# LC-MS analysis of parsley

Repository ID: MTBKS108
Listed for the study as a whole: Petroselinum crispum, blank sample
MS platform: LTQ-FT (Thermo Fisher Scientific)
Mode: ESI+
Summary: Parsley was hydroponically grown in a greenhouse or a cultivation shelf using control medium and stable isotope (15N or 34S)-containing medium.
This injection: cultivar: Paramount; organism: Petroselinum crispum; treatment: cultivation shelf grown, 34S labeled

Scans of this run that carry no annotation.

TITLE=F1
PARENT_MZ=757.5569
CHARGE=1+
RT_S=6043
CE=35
"M/Z","RelativeIntensity"
"290.9408","175"
"479.2386","250"
"485.2822","167"
"501.2753","291"
"529.4611","159"
"537.3124","167"
"543.6070","168"
"547.2635","151"
"560.3906","175"
"561.5986","200"
"573.7368","276"
"594.8710","298"
"611.6280","184"
"641.2946","175"
"667.7061","176"
"669.3953","146"
"672.6623","192"
"681.5927","167"
"696.8617","311"
"703.7145","251"
"708.4261","152"
"710.8416","250"
"712.8730","193"
"720.6778","343"
"721.5635","217"
"738.5040","924"
"739.4681","999"
"740.6523","698"

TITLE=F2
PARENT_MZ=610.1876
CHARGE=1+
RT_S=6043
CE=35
"M/Z","RelativeIntensity"
"221.0836","60"
"222.0862","28"
"223.1135","21"
"267.0639","217"
"268.0276","103"
"269.0517","93"
"281.1392","114"
"282.2015","75"
"283.1815","42"
"285.0801","24"
"355.1506","999"
"356.1322","913"
"357.0707","645"
"371.0527","55"
"371.9720","35"
"373.1019","25"
"577.9839","32"
"579.0461","34"
"593.5196","81"
"594.6039","37"

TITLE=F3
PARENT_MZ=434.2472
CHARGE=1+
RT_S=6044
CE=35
"M/Z","RelativeIntensity"
"295.2104","154"
"297.2024","138"
"308.1259","67"
"309.2788","115"
"310.1695","938"
"321.1529","952"
"322.2009","286"
"323.1551","251"
"324.2694","155"
"333.2545","48"
"335.2278","116"
"336.2912","155"
"337.1868","999"
"338.2733","85"
"349.2432","380"
"351.2093","68"
"352.2776","47"
"363.2937","62"
"377.2279","142"
"380.2869","504"
"391.3084","153"
"403.3566","164"
"404.2694","124"
"405.3002","97"
"406.3040","73"
"417.2829","179"
"418.3180","88"
"419.4012","139"

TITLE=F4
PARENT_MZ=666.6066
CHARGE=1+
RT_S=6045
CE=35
"M/Z","RelativeIntensity"
"246.9476","134"
"281.1798","46"
"335.1276","46"
"336.2639","62"
"344.7192","46"
"364.1278","96"
"420.2108","58"
"453.4824","50"
"497.1981","58"
"498.2774","310"
"502.3946","47"
"547.2766","54"
"581.1552","81"
"583.6822","50"
"592.7321","43"
"595.4383","54"
"608.5092","73"
"610.4742","58"
"620.5445","65"
"622.4676","88"
"624.2480","55"
"626.3741","50"
"630.3718","56"
"631.0308","46"
"631.6602","127"
"648.5359","999"
"649.3148","92"
"649.9476","50"

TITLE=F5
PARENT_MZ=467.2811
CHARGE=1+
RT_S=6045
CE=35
"M/Z","RelativeIntensity"
"181.1137","31"
"283.1434","42"
"287.1425","32"
"327.3716","34"
"329.1996","34"
"333.2980","29"
"351.2065","33"
"353.1435","432"
"367.2462","85"
"369.3843","45"
"381.4646","34"
"383.4095","53"
"405.2340","40"
"406.4079","35"
"411.4348","52"
"417.2431","42"
"418.4051","54"
"419.4648","27"
"421.2877","236"
"425.4405","85"
"431.3871","73"
"434.4945","35"
"435.3409","86"
"436.2901","80"
"437.4136","70"
"439.4370","281"
"449.3912","999"
"452.4323","45"

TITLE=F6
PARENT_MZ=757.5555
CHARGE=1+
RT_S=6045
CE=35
"M/Z","RelativeIntensity"
"323.1624","119"
"397.7133","79"
"417.4224","218"
"490.5595","94"
"497.4648","95"
"499.4211","119"
"501.2439","356"
"566.4227","76"
"567.9860","74"
"603.4669","109"
"609.4400","99"
"640.4230","124"
"642.3373","70"
"665.2927","79"
"669.9824","124"
"697.7211","149"
"701.1003","129"
"707.6132","134"
"711.2834","203"
"712.3218","99"
"716.5627","100"
"721.2532","252"
"725.0346","109"
"725.7307","129"
"729.4135","75"
"738.5613","618"
"739.5941","999"
"740.4864","163"

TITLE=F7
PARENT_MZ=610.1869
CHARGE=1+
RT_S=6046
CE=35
"M/Z","RelativeIntensity"
"221.0475","79"
"222.1262","39"
"266.9988","242"
"267.9784","127"
"268.9897","109"
"281.1245","127"
"282.0559","75"
"283.1751","54"
"285.0206","36"
"355.1503","999"
"356.1203","905"
"357.0664","916"
"371.0305","55"
"372.0494","65"
"373.0536","40"
"416.0629","30"
"417.0756","38"
"578.1451","33"
"578.9792","26"
"593.5190","95"
"594.6299","46"

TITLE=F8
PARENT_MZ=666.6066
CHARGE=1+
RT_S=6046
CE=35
"M/Z","RelativeIntensity"
"281.1663","31"
"287.2285","34"
"316.1580","40"
"337.1211","48"
"359.4406","37"
"373.2319","149"
"389.3206","95"
"398.1871","67"
"407.3250","54"
"438.5106","39"
"462.8203","34"
"487.5760","78"
"499.4040","71"
"511.5070","36"
"512.2730","36"
"535.6148","31"
"551.3998","81"
"553.3742","42"
"555.2431","31"
"573.3905","48"
"605.5703","45"
"607.6269","50"
"620.6135","50"
"634.6175","34"
"641.8603","39"
"648.7960","204"
"649.4734","999"
"650.1487","43"

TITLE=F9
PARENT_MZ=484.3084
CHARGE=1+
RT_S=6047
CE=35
"M/Z","RelativeIntensity"
"207.1183","127"
"258.2834","60"
"291.9810","49"
"329.1049","52"
"330.2838","40"
"332.3869","56"
"334.2721","52"
"343.3205","36"
"356.0943","56"
"361.2014","72"
"362.3220","36"
"368.3981","79"
"370.3530","44"
"385.3886","84"
"386.2802","95"
"393.4012","95"
"412.0030","41"
"419.3028","40"
"426.4658","44"
"435.3061","56"
"436.1979","60"
"438.2398","36"
"449.3832","56"
"453.4835","135"
"456.4308","261"
"465.6932","432"
"466.4409","999"
"467.4317","190"

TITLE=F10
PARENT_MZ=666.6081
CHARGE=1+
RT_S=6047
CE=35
"M/Z","RelativeIntensity"
"335.3876","78"
"345.8721","75"
"350.2939","78"
"381.4400","67"
"402.1898","93"
"496.4489","64"
"498.4824","131"
"502.5287","54"
"506.2490","60"
"508.5159","68"
"534.5419","71"
"563.3400","53"
"565.9072","64"
"597.1177","53"
"598.4774","96"
"599.6309","67"
"603.3256","163"
"605.5146","96"
"610.3241","180"
"613.8218","50"
"622.6075","57"
"630.3555","104"
"631.1331","81"
"631.7590","64"
"634.2844","88"
"647.6372","122"
"648.4664","999"
"649.4734","109"

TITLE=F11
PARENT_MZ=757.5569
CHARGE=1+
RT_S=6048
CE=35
"M/Z","RelativeIntensity"
"249.2302","64"
"370.3416","59"
"422.0890","73"
"423.4956","55"
"427.1365","68"
"433.7440","59"
"479.5643","69"
"491.1101","73"
"494.5668","168"
"497.1481","114"
"501.5501","299"
"506.5590","77"
"533.3009","73"
"573.3310","74"
"601.9874","77"
"603.1255","68"
"643.7289","59"
"645.6372","86"
"689.8141","73"
"696.3604","77"
"711.1321","271"
"713.7897","82"
"721.4979","258"
"722.3956","118"
"723.4922","59"
"738.3679","180"
"739.3156","999"
"740.7874","68"

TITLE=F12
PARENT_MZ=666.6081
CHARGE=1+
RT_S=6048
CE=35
"M/Z","RelativeIntensity"
"247.0284","39"
"287.1237","90"
"325.3313","43"
"342.0579","45"
"353.1283","42"
"389.4355","81"
"398.0624","56"
"415.0569","84"
"465.3033","59"
"468.4938","54"
"481.3418","56"
"498.6764","54"
"532.3408","42"
"563.9931","102"
"583.5250","51"
"596.4603","53"
"607.9951","54"
"608.8193","42"
"619.1367","42"
"621.4951","42"
"623.6257","51"
"625.4145","45"
"631.4310","188"
"632.4137","54"
"635.2558","65"
"649.4880","999"
"650.5947","163"
"658.0524","62"

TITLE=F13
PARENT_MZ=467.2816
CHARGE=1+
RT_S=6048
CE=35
"M/Z","RelativeIntensity"
"242.2682","74"
"266.2115","46"
"269.0899","42"
"270.2550","85"
"271.2857","56"
"273.2082","60"
"283.1818","61"
"297.2281","47"
"311.1635","48"
"323.1651","59"
"327.3612","45"
"349.2534","62"
"353.1719","568"
"367.2400","90"
"375.2755","59"
"379.2894","53"
"396.9730","65"
"399.2937","46"
"400.2846","50"
"403.4112","107"
"419.3577","80"
"421.3236","301"
"431.3839","158"
"435.3670","254"
"436.3562","72"
"437.3883","138"
"439.4434","314"
"449.3410","999"

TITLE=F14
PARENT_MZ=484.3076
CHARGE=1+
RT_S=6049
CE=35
"M/Z","RelativeIntensity"
"176.0618","88"
"195.0718","72"
"207.0262","667"
"220.9201","98"
"243.0113","72"
"260.1234","106"
"263.2170","123"
"287.0836","107"
"303.2296","176"
"309.0724","88"
"315.1813","88"
"316.2672","106"
"338.7393","173"
"362.1570","140"
"387.4622","114"
"394.4394","255"
"399.3373","97"
"413.2825","176"
"435.4368","124"
"438.2230","220"
"440.0934","71"
"452.2657","97"
"453.0083","97"
"456.4178","106"
"466.4783","999"
"467.3824","569"
"468.7708","97"
"469.4753","194"

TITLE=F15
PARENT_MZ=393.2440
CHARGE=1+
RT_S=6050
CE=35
"M/Z","RelativeIntensity"
"128.9983","45"
"141.0040","54"
"143.0765","54"
"155.0910","40"
"166.0954","65"
"169.1340","92"
"180.9927","206"
"195.1919","47"
"205.1193","45"
"221.1602","144"
"225.1851","211"
"231.1603","60"
"233.1645","65"
"243.1853","85"
"263.1888","40"
"269.1485","44"
"277.1800","107"
"278.2749","93"
"294.1452","76"
"295.1865","180"
"308.2391","71"
"309.2466","209"
"323.2950","73"
"361.2651","285"
"362.3020","999"
"363.2906","47"
"364.2760","41"
"378.3321","282"

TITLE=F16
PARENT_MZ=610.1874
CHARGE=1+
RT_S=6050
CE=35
"M/Z","RelativeIntensity"
"221.0537","56"
"267.0137","151"
"268.0886","47"
"281.0952","87"
"282.0728","24"
"284.9473","25"
"355.0750","999"
"356.1560","311"
"370.9885","52"
"576.9330","23"
"592.7141","23"

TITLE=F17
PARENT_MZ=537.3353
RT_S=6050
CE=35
"M/Z","RelativeIntensity"
"252.7382","90"
"270.3355","360"
"277.3354","74"
"283.2496","147"
"327.3398","82"
"335.9677","74"
"340.7733","74"
"346.8688","171"
"351.4301","103"
"359.3925","81"
"373.6845","126"
"376.6967","59"
"410.3770","81"
"419.4720","113"
"433.4461","265"
"443.4594","81"
"444.2854","59"
"477.2990","426"
"490.1589","111"
"492.0439","120"
"496.4941","66"
"503.6158","82"
"509.2162","132"
"519.3602","999"
"520.0190","80"
"528.0490","88"
"528.9801","59"
"537.3311","66"

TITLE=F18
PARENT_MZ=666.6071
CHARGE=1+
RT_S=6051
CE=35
"M/Z","RelativeIntensity"
"223.2179","45"
"286.9037","58"
"371.3570","42"
"389.1923","128"
"407.1526","64"
"415.2930","48"
"435.6919","42"
"439.4376","45"
"453.4708","61"
"457.4457","52"
"459.2864","77"
"492.4440","84"
"498.3334","55"
"515.7803","107"
"526.1897","68"
"529.3408","45"
"537.5403","45"
"553.5849","71"
"577.2870","48"
"604.5939","43"
"622.3931","45"
"623.7738","58"
"631.1616","68"
"632.4295","103"
"635.1887","48"
"639.6531","55"
"649.6348","999"
"650.7779","61"

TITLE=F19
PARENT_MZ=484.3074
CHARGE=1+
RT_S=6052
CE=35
"M/Z","RelativeIntensity"
"161.0320","101"
"187.0265","87"
"189.1899","87"
"204.9871","138"
"207.2281","203"
"230.9886","87"
"248.8924","80"
"257.2777","51"
"259.3137","58"
"281.0010","59"
"309.2670","101"
"325.6678","73"
"337.1785","152"
"341.1571","87"
"346.6757","103"
"357.4391","80"
"393.3071","253"
"399.1615","94"
"425.3225","140"
"427.3131","202"
"438.2915","108"
"439.3310","109"
"440.4090","116"
"442.8308","260"
"456.0476","116"
"457.2264","66"
"465.3694","289"
"466.4588","999"

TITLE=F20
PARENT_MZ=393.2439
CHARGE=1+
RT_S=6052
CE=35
"M/Z","RelativeIntensity"
"129.0330","51"
"141.0176","46"
"143.0797","45"
"155.0739","56"
"166.0401","74"
"169.1197","88"
"181.1086","238"
"195.0759","64"
"199.0759","43"
"221.1329","182"
"225.1781","219"
"231.0834","69"
"233.2048","78"
"243.2043","84"
"263.1740","52"
"269.2404","48"
"277.1505","95"
"278.1389","80"
"294.2762","84"
"295.2035","171"
"308.2325","80"
"309.2810","243"
"319.3483","50"
"323.3159","57"
"361.2716","289"
"362.2827","999"
"363.3174","57"
"378.3213","249"

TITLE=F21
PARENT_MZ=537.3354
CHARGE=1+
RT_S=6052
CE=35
"M/Z","RelativeIntensity"
"154.0114","149"
"170.2176","75"
"224.9563","161"
"249.2656","149"
"259.2551","124"
"272.3152","137"
"299.2401","494"
"311.1697","199"
"353.9361","150"
"369.0331","217"
"385.4616","99"
"423.0132","223"
"424.3763","112"
"425.7316","117"
"441.0953","285"
"445.1878","87"
"453.5010","174"
"478.5657","126"
"481.4900","141"
"487.9426","162"
"491.7117","186"
"493.5942","137"
"501.6016","100"
"505.5496","198"
"518.2215","124"
"519.0269","728"
"519.6312","999"
"522.2209","161"

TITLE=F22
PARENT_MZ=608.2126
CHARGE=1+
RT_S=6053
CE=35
"M/Z","RelativeIntensity"
"221.0626","53"
"267.0638","160"
"268.0382","44"
"281.1029","85"
"282.1792","32"
"355.1016","999"
"356.1983","364"
"371.0445","50"
"372.0621","25"

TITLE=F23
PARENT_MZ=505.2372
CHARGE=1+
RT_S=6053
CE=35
"M/Z","RelativeIntensity"
"155.0329","61"
"191.2220","94"
"249.0807","75"
"254.3214","107"
"256.2572","214"
"262.2587","61"
"266.0410","74"
"278.1486","67"
"279.2146","67"
"288.3415","121"
"293.3534","60"
"309.3125","107"
"329.3704","114"
"351.3979","174"
"353.2792","67"
"360.1779","68"
"384.2889","114"
"390.2867","60"
"415.4723","55"
"445.3511","261"
"447.1801","61"
"469.9662","148"
"475.7981","60"
"477.7129","194"
"487.2414","806"
"488.4336","999"
"491.5842","167"
"497.0330","108"

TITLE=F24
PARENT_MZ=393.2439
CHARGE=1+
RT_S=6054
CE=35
"M/Z","RelativeIntensity"
"129.0611","56"
"141.0457","46"
"143.0807","50"
"155.0691","59"
"166.0514","81"
"169.1281","91"
"181.1171","214"
"195.0748","57"
"199.1050","45"
"221.1039","150"
"225.1329","208"
"231.1019","74"
"233.0114","68"
"243.2326","74"
"263.1199","43"
"277.1978","106"
"278.1697","67"
"281.2531","49"
"294.1714","66"
"295.2578","162"
"308.1781","84"
"309.2106","224"
"323.2834","56"
"327.2959","45"
"361.3337","266"
"362.2908","999"
"363.2599","59"
"378.2805","255"

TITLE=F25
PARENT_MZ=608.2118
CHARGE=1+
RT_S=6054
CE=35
"M/Z","RelativeIntensity"
"221.0475","54"
"266.9997","160"
"281.1901","84"
"284.9548","21"
"355.0724","999"
"371.0562","42"
"576.9460","25"

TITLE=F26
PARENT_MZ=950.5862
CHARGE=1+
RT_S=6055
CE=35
"M/Z","RelativeIntensity"
"395.8142","265"
"431.1005","294"
"504.6512","236"
"524.4279","296"
"612.9338","324"
"625.0759","322"
"682.9642","555"
"695.1242","206"
"695.7830","265"
"697.5889","236"
"761.6912","265"
"765.6677","353"
"767.8134","236"
"782.5655","323"
"801.3890","294"
"834.4909","445"
"851.1605","294"
"868.7211","352"
"875.7635","528"
"885.9470","265"
"889.6437","440"
"932.2042","999"
"932.8928","291"
"933.7590","735"
"935.2007","410"

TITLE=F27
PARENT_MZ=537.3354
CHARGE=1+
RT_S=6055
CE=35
"M/Z","RelativeIntensity"
"155.9148","54"
"168.8389","58"
"241.0417","42"
"266.2715","43"
"270.2393","58"
"271.1746","90"
"281.3509","999"
"282.2688","501"
"283.2605","123"
"294.3267","43"
"309.2421","54"
"312.1991","185"
"383.4300","58"
"398.1148","69"
"400.4197","39"
"411.3451","62"
"421.0922","39"
"435.1952","58"
"437.4707","143"
"477.3415","58"
"491.7774","178"
"494.5205","43"
"501.4584","204"
"505.2386","104"
"507.0536","46"
"517.7332","81"
"519.3046","919"
"519.9099","60"

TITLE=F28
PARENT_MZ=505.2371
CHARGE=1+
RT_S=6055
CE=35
"M/Z","RelativeIntensity"
"208.0715","114"
"233.1990","104"
"270.2545","94"
"279.0912","94"
"282.2196","95"
"334.3574","104"
"371.9432","249"
"394.7101","124"
"403.2838","114"
"412.2709","125"
"427.3387","124"
"430.1439","107"
"431.2896","145"
"435.1861","125"
"439.4334","125"
"445.2030","197"
"447.1930","114"
"460.0749","135"
"461.7385","135"
"473.0198","198"
"475.1225","104"
"477.4422","217"
"478.4237","94"
"487.4789","803"
"488.3801","999"
"489.2531","411"
"490.4366","104"
"496.8302","269"

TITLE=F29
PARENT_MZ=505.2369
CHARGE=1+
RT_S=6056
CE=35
"M/Z","RelativeIntensity"
"195.1176","98"
"209.0505","120"
"211.0351","148"
"249.1565","109"
"262.2617","114"
"290.1665","121"
"295.0989","148"
"349.2215","193"
"363.0869","120"
"364.1226","97"
"387.3884","143"
"406.3659","183"
"429.6747","115"
"433.3000","120"
"437.0995","103"
"444.5453","194"
"447.3499","171"
"460.5031","250"
"461.4690","205"
"463.2088","97"
"469.7259","114"
"473.6557","183"
"486.5126","999"
"487.4695","963"
"488.1367","268"
"489.2044","131"
"496.8507","92"
"499.4239","126"

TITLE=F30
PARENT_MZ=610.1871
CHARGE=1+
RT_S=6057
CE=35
"M/Z","RelativeIntensity"
"221.0973","57"
"267.0406","173"
"281.1891","90"
"285.0247","21"
"355.0768","999"
"370.9717","52"
"415.0550","21"
"576.9626","27"

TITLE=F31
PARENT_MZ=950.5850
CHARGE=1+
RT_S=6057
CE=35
"M/Z","RelativeIntensity"
"287.1035","474"
"386.1248","559"
"514.2808","218"
"545.4357","432"
"554.5303","389"
"588.3268","610"
"599.8790","561"
"628.0269","434"
"637.1468","688"
"638.5651","388"
"674.1782","999"
"689.6695","571"
"693.5030","560"
"746.3828","390"
"836.1391","431"
"836.8945","474"
"875.7551","695"
"921.9085","389"
"931.6895","563"
"932.5170","731"
"935.0901","389"

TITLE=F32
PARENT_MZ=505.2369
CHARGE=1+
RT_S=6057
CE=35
"M/Z","RelativeIntensity"
"211.0988","279"
"239.2936","211"
"252.2358","238"
"255.2016","225"
"258.0741","185"
"264.2355","199"
"277.3182","212"
"285.3514","147"
"291.3077","198"
"297.1705","317"
"314.9720","212"
"328.2405","212"
"354.2661","265"
"390.1934","173"
"398.3645","330"
"407.4412","146"
"409.2755","251"
"425.1274","251"
"443.5102","278"
"444.4586","211"
"446.3326","172"
"462.4909","448"
"469.5558","264"
"470.4740","308"
"471.4110","199"
"475.4708","370"
"487.3083","658"
"488.4974","999"

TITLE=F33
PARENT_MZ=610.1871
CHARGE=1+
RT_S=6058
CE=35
"M/Z","RelativeIntensity"
"221.0468","43"
"267.0407","161"
"268.1013","33"
"281.1193","84"
"282.1550","24"
"284.9811","24"
"355.1255","999"
"356.1019","293"
"370.9815","51"
"576.9493","23"
"592.6606","22"

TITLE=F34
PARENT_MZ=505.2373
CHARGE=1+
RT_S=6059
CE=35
"M/Z","RelativeIntensity"
"156.9354","134"
"163.1622","155"
"191.9785","91"
"205.0338","91"
"206.1516","113"
"245.2007","92"
"260.1214","91"
"277.0744","158"
"280.1563","231"
"282.2433","127"
"294.2278","84"
"324.3013","168"
"351.0679","91"
"364.3394","112"
"373.0675","84"
"375.4064","120"
"377.6891","141"
"393.3145","196"
"402.3591","378"
"417.3255","217"
"420.8380","419"
"424.2348","84"
"447.4614","140"
"458.3006","128"
"460.3967","524"
"486.5777","999"
"487.5832","523"
"495.4499","175"

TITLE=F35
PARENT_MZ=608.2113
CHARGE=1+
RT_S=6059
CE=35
"M/Z","RelativeIntensity"
"221.1566","47"
"267.0718","184"
"281.1529","110"
"355.0700","999"
"370.9637","57"
"415.0648","23"
"577.0297","21"

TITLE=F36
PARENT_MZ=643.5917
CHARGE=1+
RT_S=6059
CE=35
"M/Z","RelativeIntensity"
"258.1668","100"
"308.2926","63"
"347.1323","63"
"349.2815","105"
"356.1072","120"
"361.1844","105"
"365.8738","110"
"371.3479","84"
"385.7173","168"
"387.4485","79"
"410.0722","63"
"495.4663","157"
"523.5120","79"
"541.1312","74"
"542.6633","63"
"565.3458","84"
"569.5309","89"
"576.2182","188"
"577.6177","68"
"583.4120","84"
"597.4244","63"
"599.6190","131"
"607.4955","68"
"611.3423","63"
"615.5839","84"
"625.4134","999"
"626.4656","195"
"635.0482","73"

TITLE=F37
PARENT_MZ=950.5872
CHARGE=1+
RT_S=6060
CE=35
"M/Z","RelativeIntensity"
"353.2693","151"
"409.1562","151"
"416.0465","330"
"496.4056","165"
"581.5450","137"
"588.7423","138"
"590.3618","179"
"591.3536","289"
"631.4885","159"
"636.6440","140"
"699.1373","151"
"701.8265","179"
"729.0538","138"
"739.4188","165"
"767.5797","152"
"770.8542","124"
"821.4427","165"
"877.9371","151"
"889.9872","234"
"908.8563","151"
"916.5358","138"
"917.8733","137"
"919.6953","124"
"921.5917","194"
"932.2444","999"
"933.9263","494"
"934.8907","179"
"944.6855","276"

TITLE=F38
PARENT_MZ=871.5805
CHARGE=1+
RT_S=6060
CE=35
"M/Z","RelativeIntensity"
"533.3792","508"
"592.4109","168"
"593.4201","999"

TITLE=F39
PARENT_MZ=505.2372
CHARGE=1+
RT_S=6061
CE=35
"M/Z","RelativeIntensity"
"203.2223","83"
"208.1003","92"
"221.0393","116"
"244.8668","96"
"249.1121","150"
"265.2478","106"
"289.9271","82"
"295.3220","125"
"308.2219","111"
"311.1600","94"
"314.8926","97"
"355.2304","87"
"372.3209","101"
"375.4295","107"
"389.4481","96"
"390.1697","96"
"430.9116","92"
"442.4304","87"
"448.4808","174"
"460.4198","212"
"462.7028","92"
"469.4069","217"
"471.6716","93"
"473.9459","87"
"478.2411","82"
"486.5180","999"
"487.4538","645"
"488.4256","145"

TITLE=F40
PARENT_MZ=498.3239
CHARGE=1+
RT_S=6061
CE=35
"M/Z","RelativeIntensity"
"160.9211","69"
"175.9851","204"
"207.0736","999"
"246.0511","33"
"393.2743","60"
"435.3012","57"
"460.8020","26"
"462.4131","21"
"466.3444","36"
"467.3298","56"
"479.9244","139"
"480.5811","82"

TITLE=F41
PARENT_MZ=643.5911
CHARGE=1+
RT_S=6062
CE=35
"M/Z","RelativeIntensity"
"224.1668","47"
"235.0360","114"
"301.2206","71"
"307.3499","47"
"335.3842","372"
"372.2604","125"
"383.1887","59"
"417.4828","59"
"429.8787","102"
"432.9803","44"
"434.9067","51"
"461.4017","43"
"469.1406","43"
"498.7466","55"
"529.5360","51"
"539.4833","67"
"541.3538","55"
"556.5820","55"
"558.6100","43"
"566.0043","63"
"576.5961","63"
"583.4783","94"
"598.7004","43"
"607.4406","184"
"615.7422","145"
"625.3888","999"
"626.5953","242"
"629.4532","55"

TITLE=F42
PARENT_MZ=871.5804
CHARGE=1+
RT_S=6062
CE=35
"M/Z","RelativeIntensity"
"533.3940","553"
"592.3420","181"
"593.3960","999"

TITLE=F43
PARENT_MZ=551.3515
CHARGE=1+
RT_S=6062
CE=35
"M/Z","RelativeIntensity"
"253.0210","107"
"267.2208","117"
"281.1839","98"
"367.3011","65"
"391.4565","105"
"392.4542","65"
"393.4119","98"
"422.4850","106"
"425.5035","85"
"437.4927","76"
"469.0881","94"
"472.5051","61"
"475.3952","62"
"477.4335","142"
"479.3361","57"
"490.4842","61"
"491.4525","69"
"494.4354","126"
"495.3738","235"
"505.3373","123"
"509.8334","122"
"515.4525","211"
"519.4218","142"
"521.5449","61"
"523.1159","248"
"532.4562","527"
"533.4918","999"
"534.3666","93"

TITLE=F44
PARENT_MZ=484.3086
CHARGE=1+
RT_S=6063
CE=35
"M/Z","RelativeIntensity"
"219.1237","107"
"221.0982","65"
"231.2265","89"
"271.2870","70"
"277.3368","76"
"285.2351","66"
"295.2336","60"
"307.2577","81"
"313.2282","65"
"341.2477","180"
"357.3361","93"
"359.3185","140"
"369.2666","77"
"371.4078","59"
"373.3064","96"
"383.2928","125"
"385.3533","59"
"386.2115","80"
"387.4207","171"
"401.3635","147"
"439.4950","187"
"441.4294","526"
"443.4062","178"
"449.5393","56"
"454.2468","71"
"457.5160","446"
"466.4825","93"
"467.5482","999"

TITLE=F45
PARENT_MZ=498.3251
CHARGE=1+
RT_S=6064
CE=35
"M/Z","RelativeIntensity"
"176.0737","235"
"177.1567","28"
"207.0591","999"
"283.1556","20"
"393.1732","79"
"423.2001","25"
"467.3793","61"
"479.4678","82"
"480.3989","90"

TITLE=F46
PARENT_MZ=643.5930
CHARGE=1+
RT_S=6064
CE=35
"M/Z","RelativeIntensity"
"191.9731","110"
"192.9128","110"
"251.1030","110"
"371.7242","120"
"375.1812","111"
"400.3987","110"
"433.4537","90"
"437.3225","191"
"443.4358","251"
"470.4728","100"
"477.5671","122"
"514.7007","120"
"526.0908","191"
"557.9202","290"
"573.0031","100"
"575.9200","100"
"594.4617","180"
"596.9740","371"
"597.7281","149"
"599.2895","140"
"607.4440","320"
"611.5327","160"
"615.7424","110"
"625.0191","698"
"625.7066","999"
"626.6258","490"
"627.3561","230"
"634.4279","161"

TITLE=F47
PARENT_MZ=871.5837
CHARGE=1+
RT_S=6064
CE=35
"M/Z","RelativeIntensity"
"533.3844","493"
"561.4937","23"
"592.3273","167"
"593.4020","999"

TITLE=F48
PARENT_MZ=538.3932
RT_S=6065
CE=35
"M/Z","RelativeIntensity"
"185.0917","50"
"281.3360","999"
"282.3033","376"
"300.2292","36"
"371.1925","59"
"374.8148","33"
"379.1920","22"
"388.3812","33"
"401.4041","36"
"436.7891","28"
"438.8618","53"
"440.3300","39"
"463.9746","33"
"474.5100","25"
"479.2734","31"
"489.3991","155"
"491.6658","61"
"493.0267","45"
"497.1354","25"
"507.1691","39"
"519.8011","156"
"520.5104","183"

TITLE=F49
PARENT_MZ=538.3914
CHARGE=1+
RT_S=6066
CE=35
"M/Z","RelativeIntensity"
"179.0042","113"
"267.1605","67"
"299.2397","112"
"311.2850","104"
"351.3541","180"
"355.3091","76"
"367.3445","98"
"373.8820","127"
"382.3109","77"
"422.3035","105"
"436.4985","104"
"439.4833","105"
"466.3748","224"
"471.2426","202"
"479.7130","82"
"485.4147","157"
"492.8719","119"
"499.2191","112"
"505.5148","112"
"506.9913","75"
"510.2403","216"
"518.5352","142"
"519.6197","620"
"520.6357","999"
"530.3622","172"

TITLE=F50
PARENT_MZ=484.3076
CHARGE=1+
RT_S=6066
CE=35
"M/Z","RelativeIntensity"
"255.1212","85"
"275.3465","62"
"291.3611","76"
"315.3109","90"
"319.2332","65"
"329.3143","72"
"331.2133","103"
"341.2149","96"
"343.3756","108"
"355.3656","68"
"358.8230","58"
"369.4224","100"
"373.3609","117"
"383.3224","86"
"385.4250","96"
"386.3969","113"
"387.2935","182"
"389.3412","61"
"400.4219","87"
"401.3785","179"
"428.4820","60"
"429.4841","162"
"439.5036","195"
"441.4641","678"
"443.4967","230"
"457.4626","445"
"466.7370","152"
"467.4432","999"

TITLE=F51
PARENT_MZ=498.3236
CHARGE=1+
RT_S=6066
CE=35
"M/Z","RelativeIntensity"
"160.8175","24"
"172.8651","22"
"176.1105","136"
"177.0265","28"
"207.0769","999"
"222.1474","20"
"283.2364","39"
"284.2204","85"
"285.0785","64"
"305.2980","30"
"360.4067","24"
"379.4172","25"
"420.7403","20"
"439.3628","31"
"449.4542","27"
"451.6848","25"
"454.2284","41"
"456.8770","28"
"466.1974","62"
"467.4224","47"
"479.3878","37"
"480.1737","184"
"481.1374","49"
